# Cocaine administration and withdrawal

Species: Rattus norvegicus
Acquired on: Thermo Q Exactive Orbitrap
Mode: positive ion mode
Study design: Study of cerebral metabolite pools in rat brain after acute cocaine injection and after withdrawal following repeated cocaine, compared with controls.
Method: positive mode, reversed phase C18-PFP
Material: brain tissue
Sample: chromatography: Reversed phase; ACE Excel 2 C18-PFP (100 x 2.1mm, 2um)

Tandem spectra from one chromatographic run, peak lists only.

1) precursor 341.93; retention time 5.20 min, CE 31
249.24; 10
267.10; 16
281.25; 40
282.22; 15
285.14; 14
295.08; 21
296.14; 12
297.02; 12
305.26; 11
309.07; 100
310.08; 39
311.20; 19
312.21; 11
313.06; 24
323.17; 95
324.36; 54
325.20; 48
326.98; 11

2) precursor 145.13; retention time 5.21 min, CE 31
85.12; 100
86.07; 6
99.16; 4
103.17; 5
127.03; 56

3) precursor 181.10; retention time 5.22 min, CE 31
116.10; 16
117.07; 1
125.20; 1
133.07; 64
134.12; 100
135.16; 23
136.12; 1
138.29; 2
149.05; 3
160.88; 2
162.07; 5
163.05; 7
164.10; 2

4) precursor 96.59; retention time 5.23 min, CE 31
55.19; 20
68.33; 21
69.28; 100
79.23; 4

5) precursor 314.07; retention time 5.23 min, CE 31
91.08; 18
149.09; 24
179.28; 38
205.01; 100
206.09; 10
238.40; 14
239.28; 9
255.12; 9
257.25; 11
267.13; 23
269.17; 10
281.14; 59
282.10; 13
283.08; 12
284.99; 37
295.09; 61
296.24; 21
297.19; 14

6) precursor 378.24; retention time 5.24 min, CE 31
144.43; 5
145.03; 24
215.95; 3
216.70; 16
288.45; 7
289.11; 27
360.31; 13
360.94; 100

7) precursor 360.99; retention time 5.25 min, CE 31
300.05; 15
304.18; 28
305.44; 21
313.98; 17
315.19; 31
316.21; 18
317.20; 28
325.35; 15
328.13; 29
329.03; 18
330.81; 32
331.87; 28
332.87; 39
337.44; 15
343.20; 70
346.54; 36
351.09; 21
361.19; 100

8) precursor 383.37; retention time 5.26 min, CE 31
188.41; 5
200.82; 6
219.86; 5
293.05; 16
293.77; 6
311.15; 9
326.32; 7
327.08; 28
334.79; 5
336.03; 7
336.98; 12
339.54; 7
340.14; 7
351.24; 7
352.83; 7
364.30; 7
365.02; 44
383.35; 100

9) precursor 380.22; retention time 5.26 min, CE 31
144.96; 13
146.00; 8
216.66; 6
217.67; 9
288.31; 1
289.14; 10
290.00; 21
291.02; 2
361.29; 12
362.00; 100
363.06; 6

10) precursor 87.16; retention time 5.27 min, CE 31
55.10; 100
57.22; 9
59.07; 3
69.16; 88

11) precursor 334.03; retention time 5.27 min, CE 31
228.89; 19
259.08; 22
273.11; 19
276.30; 17
277.46; 58
278.99; 26
287.05; 59
288.04; 27
289.13; 51
290.96; 80
301.32; 81
305.11; 48
307.08; 27
315.26; 100
316.27; 29
317.12; 30
318.28; 19
334.27; 29

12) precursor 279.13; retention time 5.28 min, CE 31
149.06; 24
204.85; 100
219.38; 1

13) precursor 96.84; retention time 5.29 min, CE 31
55.20; 88
68.47; 61
69.10; 100
78.58; 5
79.18; 34

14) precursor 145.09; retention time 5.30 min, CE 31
85.12; 100
86.07; 7
98.11; 1
99.11; 3
103.10; 5
127.04; 52

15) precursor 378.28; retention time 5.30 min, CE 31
144.95; 29
215.63; 2
216.66; 16
288.29; 3
288.96; 32
359.26; 1
360.34; 11
360.97; 100

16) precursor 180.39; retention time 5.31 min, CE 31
116.11; 8
123.24; 1
132.30; 6
133.15; 68
134.12; 100
135.13; 18
138.23; 1
149.05; 1
151.19; 2
152.17; 1
161.08; 3
162.15; 8
163.06; 15

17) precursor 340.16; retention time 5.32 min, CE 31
145.23; 4
147.24; 3
189.15; 10
203.24; 4
213.19; 25
231.18; 100
247.27; 8
249.27; 6
296.98; 4
305.13; 23
307.15; 16
308.14; 6
309.11; 4
310.97; 7
321.20; 14
322.65; 28
323.28; 59
324.79; 3

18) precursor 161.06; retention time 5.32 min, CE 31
87.17; 3
101.18; 2
105.20; 1
114.13; 3
115.03; 3
116.25; 2
117.14; 5
118.09; 6
119.15; 3
128.14; 7
129.02; 100
132.11; 2
133.16; 5
142.06; 4
143.14; 12
144.04; 4

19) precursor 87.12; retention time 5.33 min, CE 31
55.10; 100
57.22; 6
69.06; 90
87.21; 2

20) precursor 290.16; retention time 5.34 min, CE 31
214.98; 2
221.01; 3
227.09; 2
229.08; 3
243.07; 3
247.12; 4
254.58; 3
255.23; 2
257.08; 5
258.18; 2
259.09; 2
261.11; 3
271.14; 8
272.42; 19
273.04; 100
275.04; 2
280.79; 2
290.43; 2

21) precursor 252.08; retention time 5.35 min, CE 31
163.20; 2
177.15; 3
180.02; 3
191.01; 5
193.08; 3
195.13; 2
205.18; 6
206.28; 4
207.11; 5
209.07; 6
219.20; 3
220.50; 3
222.97; 100
224.09; 9
225.04; 3
233.13; 13
234.10; 7
234.95; 3

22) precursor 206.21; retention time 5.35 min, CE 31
173.99; 2
187.13; 2
188.18; 1
191.14; 100

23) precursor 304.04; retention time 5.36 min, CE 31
189.13; 14
215.24; 12
217.11; 11
218.19; 12
229.02; 30
243.11; 13
247.19; 19
257.04; 17
261.11; 14
267.16; 17
271.06; 65
272.07; 19
273.04; 18
275.22; 27
285.12; 100
286.16; 33
286.99; 48
289.20; 11

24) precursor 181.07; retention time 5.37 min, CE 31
116.08; 6
121.17; 1
132.17; 5
133.17; 65
134.11; 100
135.11; 24
136.17; 1
138.13; 2
149.12; 4
151.10; 1
152.07; 1
153.06; 1
161.05; 2
162.05; 4
163.07; 10
164.15; 1

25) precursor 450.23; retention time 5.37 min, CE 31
144.95; 20
215.72; 2
216.73; 14
288.43; 8
289.12; 30
360.92; 8
432.93; 100

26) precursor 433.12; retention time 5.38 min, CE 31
145.06; 20
355.86; 27
357.02; 24
373.02; 100
377.19; 22
387.87; 20
388.88; 19
390.98; 19
396.94; 45
399.98; 46
401.14; 63
402.72; 31
404.39; 25
406.23; 22
415.20; 77
416.33; 33
417.96; 34
425.69; 21

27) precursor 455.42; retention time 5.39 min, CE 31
216.81; 16
217.98; 43
218.76; 21
220.10; 5
290.17; 9
292.65; 5
365.13; 22
384.32; 29
412.10; 5
437.13; 100
455.48; 97

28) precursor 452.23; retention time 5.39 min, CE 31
144.36; 2
145.02; 10
146.03; 6
216.03; 2
216.70; 5
217.53; 7
288.94; 15
289.91; 22
290.92; 4
361.33; 4
362.03; 4
433.44; 29
434.06; 100
435.17; 11

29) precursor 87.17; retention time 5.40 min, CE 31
55.11; 100
57.19; 8
69.16; 72
70.28; 1
87.18; 1

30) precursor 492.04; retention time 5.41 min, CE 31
232.00; 10
347.16; 9
381.24; 13
406.74; 13
413.17; 9
419.41; 12
427.06; 46
431.26; 18
433.00; 18
444.80; 19
445.61; 12
447.13; 9
458.95; 100
465.14; 9
473.10; 46
474.17; 40
475.15; 19
482.18; 17
